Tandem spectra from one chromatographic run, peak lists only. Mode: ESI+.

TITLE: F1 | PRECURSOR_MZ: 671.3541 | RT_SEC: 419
m/z 171.007; int 0.058 / m/z 189.016; int 0.369 / m/z 190.022; int 0.028 / m/z 245.078; int 0.487 / m/z 246.081; int 0.055 / m/z 271.093; int 0.489 / m/z 272.098; int 0.085 / m/z 341.170; int 0.627 / m/z 342.176; int 0.156 / m/z 351.247; int 0.092
m/z 353.170; int 1.000 / m/z 354.173; int 0.219 / m/z 355.178; int 0.033

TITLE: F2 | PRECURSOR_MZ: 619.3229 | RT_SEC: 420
m/z 245.078; int 0.802 / m/z 246.082; int 0.102 / m/z 301.141; int 0.633 / m/z 302.142; int 0.124 / m/z 331.955; int 0.073 / m/z 341.171; int 1.000 / m/z 342.174; int 0.208 / m/z 393.971; int 0.146 / m/z 413.972; int 0.078 / m/z 455.986; int 0.143
m/z 475.991; int 0.133 / m/z 477.987; int 0.258 / m/z 540.003; int 0.557 / m/z 558.012; int 0.185

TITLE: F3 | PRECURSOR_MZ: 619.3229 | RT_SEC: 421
m/z 245.079; int 0.837 / m/z 246.078; int 0.111 / m/z 301.139; int 0.712 / m/z 302.142; int 0.139 / m/z 341.170; int 1.000 / m/z 342.174; int 0.242 / m/z 351.962; int 0.067 / m/z 393.968; int 0.102 / m/z 415.974; int 0.094 / m/z 455.986; int 0.087
m/z 475.991; int 0.090 / m/z 477.991; int 0.170 / m/z 540.005; int 0.483 / m/z 558.019; int 0.190

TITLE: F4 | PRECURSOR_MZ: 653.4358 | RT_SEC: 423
m/z 149.026; int 0.115 / m/z 171.007; int 0.030 / m/z 223.095; int 0.050 / m/z 245.078; int 0.618 / m/z 246.080; int 0.093 / m/z 331.222; int 0.289 / m/z 332.226; int 0.228 / m/z 333.234; int 0.130 / m/z 335.252; int 0.501 / m/z 336.256; int 0.089
m/z 337.261; int 0.029 / m/z 341.170; int 1.000 / m/z 342.173; int 0.215 / m/z 343.179; int 0.026

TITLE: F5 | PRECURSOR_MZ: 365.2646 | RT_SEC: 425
m/z 153.074; int 0.022 / m/z 161.121; int 0.023 / m/z 217.204; int 0.024 / m/z 221.069; int 0.026 / m/z 225.185; int 0.022 / m/z 251.050; int 0.115 / m/z 255.206; int 0.043 / m/z 323.236; int 0.030 / m/z 326.220; int 0.024 / m/z 327.211; int 0.038
m/z 363.129; int 0.025 / m/z 363.242; int 0.030 / m/z 363.267; int 0.034 / m/z 365.262; int 1.000

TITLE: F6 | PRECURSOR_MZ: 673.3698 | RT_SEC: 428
m/z 171.004; int 0.047 / m/z 245.079; int 1.000 / m/z 246.080; int 0.121 / m/z 341.171; int 0.549 / m/z 342.174; int 0.114 / m/z 343.184; int 0.052 / m/z 355.186; int 0.525 / m/z 356.188; int 0.105 / m/z 357.193; int 0.022 / m/z 365.262; int 0.048

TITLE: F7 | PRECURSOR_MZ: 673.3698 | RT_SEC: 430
m/z 171.008; int 0.049 / m/z 245.078; int 1.000 / m/z 246.082; int 0.125 / m/z 263.091; int 0.020 / m/z 286.101; int 0.024 / m/z 341.171; int 0.469 / m/z 342.174; int 0.083 / m/z 343.185; int 0.064 / m/z 355.186; int 0.494 / m/z 356.189; int 0.107

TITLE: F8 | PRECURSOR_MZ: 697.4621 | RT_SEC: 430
m/z 245.077; int 0.135 / m/z 355.185; int 0.123 / m/z 356.192; int 0.036 / m/z 363.244; int 0.033 / m/z 365.264; int 1.000 / m/z 366.200; int 0.020 / m/z 366.266; int 0.184 / m/z 367.187; int 0.085 / m/z 367.278; int 0.106

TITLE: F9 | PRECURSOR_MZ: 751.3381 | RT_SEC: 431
m/z 171.009; int 0.042 / m/z 245.078; int 1.000 / m/z 246.083; int 0.123 / m/z 355.187; int 0.992 / m/z 356.189; int 0.196 / m/z 415.240; int 0.037 / m/z 417.299; int 0.125 / m/z 418.302; int 0.043 / m/z 419.134; int 0.604 / m/z 419.307; int 0.039
m/z 420.139; int 0.186 / m/z 421.152; int 0.043 / m/z 421.256; int 0.053 / m/z 423.254; int 0.045

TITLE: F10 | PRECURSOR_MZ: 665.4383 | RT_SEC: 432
m/z 245.078; int 0.281 / m/z 246.083; int 0.037 / m/z 331.223; int 0.037 / m/z 333.238; int 1.000 / m/z 334.242; int 0.215 / m/z 335.245; int 0.033 / m/z 355.185; int 0.287 / m/z 356.187; int 0.060

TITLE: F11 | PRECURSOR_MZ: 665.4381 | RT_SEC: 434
m/z 245.078; int 0.172 / m/z 246.083; int 0.024 / m/z 333.238; int 1.000 / m/z 334.242; int 0.195 / m/z 335.243; int 0.028 / m/z 355.185; int 0.188 / m/z 356.191; int 0.040

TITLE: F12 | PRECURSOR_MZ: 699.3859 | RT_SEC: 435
m/z 184.076; int 0.340 / m/z 189.017; int 0.426 / m/z 245.078; int 0.728 / m/z 246.081; int 0.091 / m/z 271.092; int 0.332 / m/z 285.108; int 0.260 / m/z 333.234; int 0.103 / m/z 341.172; int 0.095 / m/z 355.187; int 0.851 / m/z 356.189; int 0.165
m/z 365.264; int 0.580 / m/z 366.266; int 0.115 / m/z 367.187; int 1.000 / m/z 368.190; int 0.278

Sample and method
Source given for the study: animalia
Mass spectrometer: maXis
Preparation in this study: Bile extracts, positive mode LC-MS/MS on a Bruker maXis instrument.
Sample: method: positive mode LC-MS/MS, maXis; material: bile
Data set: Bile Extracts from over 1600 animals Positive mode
